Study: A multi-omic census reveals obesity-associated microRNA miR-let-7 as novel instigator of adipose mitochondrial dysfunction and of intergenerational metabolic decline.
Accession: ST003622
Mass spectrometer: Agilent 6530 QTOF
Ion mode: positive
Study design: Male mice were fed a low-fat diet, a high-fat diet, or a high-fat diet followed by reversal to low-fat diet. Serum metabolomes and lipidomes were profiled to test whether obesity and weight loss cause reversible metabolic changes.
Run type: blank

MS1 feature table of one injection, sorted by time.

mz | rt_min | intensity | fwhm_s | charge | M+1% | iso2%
257.302 | 7.47 | 1.7e3 | 6 | - | - | -
407.207 | 7.47 | 1.0e3 | 3 | - | - | -
788.598 | 7.47 | 9.4e2 | 8 | 1 | 75 | -
456.314 | 7.47 | 8.9e2 | 3 | - | - | -
787.460 | 7.47 | 2.3e3 | 3 | 1 | 49 | 26
560.373 | 7.47 | 1.1e3 | 2 | - | - | -
257.305 | 7.47 | 1.1e3 | 4 | - | - | -
243.132 | 7.47 | 1.0e3 | 4 | - | - | -
483.246 | 7.48 | 1.7e3 | 3 | - | - | -
478.292 | 7.48 | 1.2e3 | 4 | - | - | -
304.298 | 7.48 | 1.1e3 | 12 | - | - | -
418.300 | 7.48 | 1.1e3 | 5 | - | - | -
357.276 | 7.49 | 1.1e3 | 4 | - | - | -
725.543 | 7.49 | 1.0e3 | 8 | - | - | -
167.035 | 7.49 | 1.0e3 | 22 | - | - | -
743.432 | 7.50 | 2.4e3 | 4 | 1 | 42 | -
516.357 | 7.50 | 1.3e3 | 2 | - | - | -
371.281 | 7.50 | 1.2e3 | 4 | - | - | -
448.346 | 7.50 | 1.1e3 | 6 | - | - | -
357.282 | 7.50 | 9.7e2 | 4 | - | - | -
329.188 | 7.50 | 9.1e2 | 2 | - | - | -
699.406 | 7.51 | 1.7e3 | 4 | 1 | 46 | -
341.356 | 7.51 | 1.3e3 | 24 | - | - | -
173.079 | 7.51 | 1.0e3 | 14 | - | - | -
368.423 | 7.51 | 9.5e2 | 8 | - | - | -
128.152 | 7.51 | 9.0e2 | 16 | - | - | -
509.283 | 7.51 | 8.3e2 | 3 | - | - | -
385.289 | 7.51 | 7.9e2 | 7 | - | - | -
341.283 | 7.51 | 2.5e3 | 15 | - | - | -
147.078 | 7.51 | 1.1e3 | 20 | - | - | -
309.134 | 7.51 | 9.8e2 | 4 | - | - | -
343.373 | 7.51 | 8.1e2 | 11 | - | - | -
104.107 | 7.52 | 1.4e3 | 40 | - | - | -
744.582 | 7.52 | 1.1e3 | 9 | - | - | -
362.924 | 7.52 | 9.6e2 | 5 | - | - | -
102.084 | 7.52 | 8.0e2 | 14 | - | - | -
313.234 | 7.52 | 8.0e2 | 3 | - | - | -
352.338 | 7.52 | 1.7e3 | 36 | - | - | -
472.324 | 7.52 | 1.6e3 | 3 | - | - | -
477.279 | 7.52 | 1.1e3 | 4 | - | - | -
473.308 | 7.52 | 9.6e2 | 3 | - | - | -
64.104 | 7.52 | 9.6e2 | 18 | - | - | -
570.596 | 7.52 | 7.8e2 | 11 | - | - | -
426.308 | 7.53 | 1.7e3 | 10 | - | - | -
229.274 | 7.53 | 9.4e2 | 3 | - | - | -
481.242 | 7.53 | 8.5e2 | 13 | - | - | -
704.576 | 7.53 | 7.6e2 | 11 | - | - | -
441.192 | 7.53 | 3.6e3 | 2 | - | - | -
639.406 | 7.53 | 3.1e3 | 2 | 1 | 47 | 13
329.168 | 7.53 | 2.5e3 | 2 | - | - | -
391.283 | 7.53 | 2.1e3 | 5 | - | - | -
502.370 | 7.53 | 1.2e3 | 3 | - | - | -
655.383 | 7.53 | 1.1e3 | 4 | - | - | -
116.107 | 7.53 | 1.0e3 | 3 | - | - | -
239.151 | 7.53 | 8.7e2 | 7 | - | - | -
428.302 | 7.54 | 2.3e3 | 2 | - | - | -
271.156 | 7.54 | 1.0e3 | 3 | - | - | -
595.382 | 7.55 | 2.5e3 | 3 | 1 | 38 | -
323.124 | 7.55 | 2.0e3 | 3 | - | - | -
429.309 | 7.55 | 1.3e3 | 5 | - | - | -
273.167 | 7.55 | 1.1e3 | 3 | - | - | -
361.226 | 7.55 | 1.0e3 | 5 | - | - | -
611.357 | 7.55 | 1.0e3 | 4 | - | - | -
342.287 | 7.55 | 9.8e2 | 6 | - | - | -
328.383 | 7.55 | 8.5e2 | 4 | - | - | -
114.069 | 7.55 | 2.0e3 | 11 | - | - | -
195.123 | 7.56 | 1.2e3 | 7 | - | - | -
1036.652 | 7.56 | 1.1e3 | 4 | 1 | 70 | -
567.314 | 7.56 | 8.6e2 | 4 | - | - | -
551.354 | 7.56 | 2.0e3 | 4 | 1 | 42 | -
118.086 | 7.57 | 9.3e2 | 9 | - | - | -
468.408 | 7.57 | 8.2e2 | 4 | - | - | -
507.330 | 7.57 | 2.3e3 | 4 | 1 | 38 | -
700.553 | 7.57 | 1.3e3 | 9 | 1 | 51 | -
435.333 | 7.57 | 1.1e3 | 7 | - | - | -
473.285 | 7.57 | 9.9e2 | 3 | - | - | -
413.270 | 7.57 | 8.6e2 | 4 | - | - | -
238.179 | 7.57 | 8.1e2 | 1 | - | - | -
332.331 | 7.57 | 7.9e2 | 12 | - | - | -
375.250 | 7.58 | 3.4e3 | 4 | - | - | -
463.302 | 7.58 | 3.1e3 | 3 | 1 | 21 | -
370.296 | 7.58 | 3.0e3 | 2 | - | - | -
407.208 | 7.58 | 1.1e3 | 4 | - | - | -
376.261 | 7.58 | 1.1e3 | 2 | - | - | -
414.321 | 7.58 | 3.6e3 | 3 | - | - | -
371.289 | 7.58 | 1.6e3 | 3 | - | - | -
1036.647 | 7.58 | 9.2e2 | 3 | - | - | -
768.546 | 7.58 | 8.3e2 | 2 | - | - | -
340.358 | 7.59 | 2.9e3 | 45 | - | - | -
274.272 | 7.59 | 9.6e2 | 11 | - | - | -
366.320 | 7.59 | 9.4e2 | 2 | - | - | -
380.332 | 7.59 | 9.3e2 | 4 | - | - | -
178.124 | 7.60 | 1.0e3 | 5 | - | - | -
328.386 | 7.60 | 8.2e2 | 5 | - | - | -
294.182 | 7.60 | 1.0e3 | 3 | - | - | -
424.361 | 7.60 | 9.4e2 | 4 | - | - | -
406.296 | 7.60 | 8.2e2 | 3 | - | - | -
657.524 | 7.61 | 7.8e2 | 6 | - | - | -
767.527 | 7.61 | 1.3e3 | 3 | 1 | 37 | -
116.108 | 7.61 | 9.9e2 | 6 | - | - | -
448.345 | 7.61 | 9.8e2 | 10 | - | - | -
332.325 | 7.61 | 8.6e2 | 4 | - | - | -
551.362 | 7.61 | 8.2e2 | 2 | - | - | -
136.056 | 7.62 | 1.1e3 | 25 | - | - | -
238.180 | 7.62 | 8.0e2 | 8 | - | - | -
385.290 | 7.62 | 1.4e3 | 11 | - | - | -
501.161 | 7.62 | 1.2e3 | 2 | - | - | -
845.520 | 7.62 | 9.2e2 | 6 | - | - | -
340.276 | 7.62 | 7.8e2 | 2 | - | - | -
725.556 | 7.62 | 7.6e2 | 5 | - | - | -
656.529 | 7.63 | 1.4e3 | 7 | - | - | -
360.341 | 7.63 | 1.2e3 | 30 | - | - | -
362.929 | 7.63 | 9.8e2 | 5 | - | - | -
178.122 | 7.63 | 9.3e2 | 3 | - | - | -
427.287 | 7.63 | 8.6e2 | 4 | - | - | -
309.134 | 7.63 | 8.6e2 | 6 | - | - | -
849.471 | 7.63 | 7.9e2 | 4 | - | - | -
145.079 | 7.63 | 2.4e3 | 4 | - | - | -
458.275 | 7.63 | 1.6e3 | 9 | - | - | -
147.985 | 7.63 | 1.3e3 | 3 | - | - | -
418.297 | 7.63 | 9.5e2 | 4 | - | - | -
167.034 | 7.63 | 9.2e2 | 4 | - | - | -
257.306 | 7.64 | 1.2e3 | 3 | - | - | -
108.078 | 7.64 | 8.2e2 | 18 | - | - | -
997.698 | 7.64 | 7.8e2 | 7 | - | - | -
455.308 | 7.64 | 2.2e3 | 21 | - | - | -
800.491 | 7.64 | 1.7e3 | 6 | 1 | 46 | 46
844.516 | 7.64 | 1.5e3 | 6 | - | - | -
239.153 | 7.64 | 1.1e3 | 10 | - | - | -
846.519 | 7.64 | 8.8e2 | 4 | - | - | -
271.150 | 7.65 | 1.0e3 | 10 | - | - | -
468.409 | 7.65 | 8.5e2 | 2 | - | - | -
304.299 | 7.66 | 1.1e3 | 5 | - | - | -
339.271 | 7.66 | 1.7e3 | 21 | 1 | 34 | -
430.913 | 7.66 | 1.4e3 | 31 | - | - | -
379.263 | 7.66 | 1.2e3 | 11 | - | - | -
173.077 | 7.66 | 1.1e3 | 8 | - | - | -
326.520 | 7.66 | 9.4e2 | 3 | - | - | -
756.467 | 7.67 | 1.4e3 | 5 | 1 | 60 | 49
501.169 | 7.67 | 1.2e3 | 19 | - | - | -
279.159 | 7.67 | 9.1e2 | 5 | - | - | -
226.953 | 7.67 | 2.9e3 | 3 | - | - | -
917.415 | 7.67 | 8.7e2 | 6 | - | - | -
215.126 | 7.67 | 8.1e2 | 6 | - | - | -
568.479 | 7.68 | 1.5e3 | 2 | - | - | -
65.020 | 7.68 | 1.0e3 | 3 | - | - | -
456.315 | 7.68 | 9.1e2 | 6 | - | - | -
377.233 | 7.68 | 8.2e2 | 4 | - | - | -
385.186 | 7.68 | 8.1e2 | 4 | - | - | -
399.216 | 7.68 | 2.0e3 | 6 | - | - | -
273.167 | 7.68 | 1.3e3 | 11 | - | - | -
712.435 | 7.68 | 1.1e3 | 4 | - | - | -
487.169 | 7.68 | 1.0e3 | 9 | - | - | -
407.202 | 7.68 | 9.7e2 | 2 | - | - | -
507.328 | 7.68 | 8.5e2 | 4 | - | - | -
329.191 | 7.68 | 8.2e2 | 5 | - | - | -
114.071 | 7.69 | 1.6e3 | 7 | - | - | -
612.502 | 7.69 | 1.6e3 | 8 | 1 | 47 | -
997.690 | 7.69 | 9.0e2 | 25 | - | - | -
780.544 | 7.69 | 8.2e2 | 7 | - | - | -
159.026 | 7.69 | 2.6e3 | 5 | - | - | -
393.295 | 7.69 | 9.1e2 | 15 | - | - | -
263.077 | 7.70 | 3.0e3 | 14 | - | - | -
959.964 | 7.70 | 2.7e3 | 10 | 1 | 26 | -
716.124 | 7.70 | 1.2e3 | 24 | - | - | -
362.925 | 7.70 | 1.2e3 | 9 | - | - | -
294.940 | 7.70 | 1.1e3 | 19 | - | - | -
368.423 | 7.70 | 1.0e3 | 16 | - | - | -
485.367 | 7.71 | 1.1e3 | 2 | - | - | -
485.191 | 7.71 | 2.4e3 | 28 | - | - | -
257.303 | 7.71 | 1.4e3 | 4 | - | - | -
573.429 | 7.71 | 9.2e2 | 7 | - | - | -
284.329 | 7.71 | 8.7e2 | 8 | - | - | -
569.474 | 7.71 | 7.7e2 | 6 | - | - | -
668.415 | 7.71 | 7.6e2 | 3 | - | - | -
568.478 | 7.72 | 1.6e3 | 3 | - | - | -
173.075 | 7.72 | 8.4e2 | 2 | - | - | -
915.414 | 7.72 | 3.1e3 | 3 | 1 | 51 | -
147.984 | 7.72 | 1.5e3 | 6 | - | - | -
471.273 | 7.72 | 8.8e2 | 1 | - | - | -
124.087 | 7.73 | 1.1e3 | 25 | - | - | -
162.905 | 7.73 | 8.6e2 | 7 | - | - | -
615.396 | 7.74 | 8.4e2 | 3 | 2 | 58 | -
397.320 | 7.74 | 1.2e3 | 2 | - | - | -
332.328 | 7.74 | 8.5e2 | 4 | - | - | -
524.452 | 7.75 | 1.8e3 | 4 | 1 | 40 | -
429.293 | 7.75 | 8.8e2 | 2 | - | - | -
458.283 | 7.76 | 1.7e3 | 2 | - | - | -
485.374 | 7.76 | 1.3e3 | 6 | 1 | 50 | -
158.964 | 7.77 | 2.7e3 | 57 | - | - | -
480.232 | 7.77 | 2.2e3 | 8 | - | - | -
391.285 | 7.77 | 1.9e3 | 9 | - | - | -
480.425 | 7.77 | 1.6e3 | 6 | - | - | -
294.180 | 7.77 | 1.3e3 | 16 | - | - | -
362.930 | 7.77 | 1.0e3 | 6 | - | - | -
418.300 | 7.77 | 7.6e2 | 4 | - | - | -
405.298 | 7.77 | 1.6e3 | 17 | - | - | -
397.327 | 7.77 | 1.3e3 | 5 | - | - | -
383.202 | 7.77 | 1.1e3 | 3 | - | - | -
128.150 | 7.77 | 1.1e3 | 18 | - | - | -
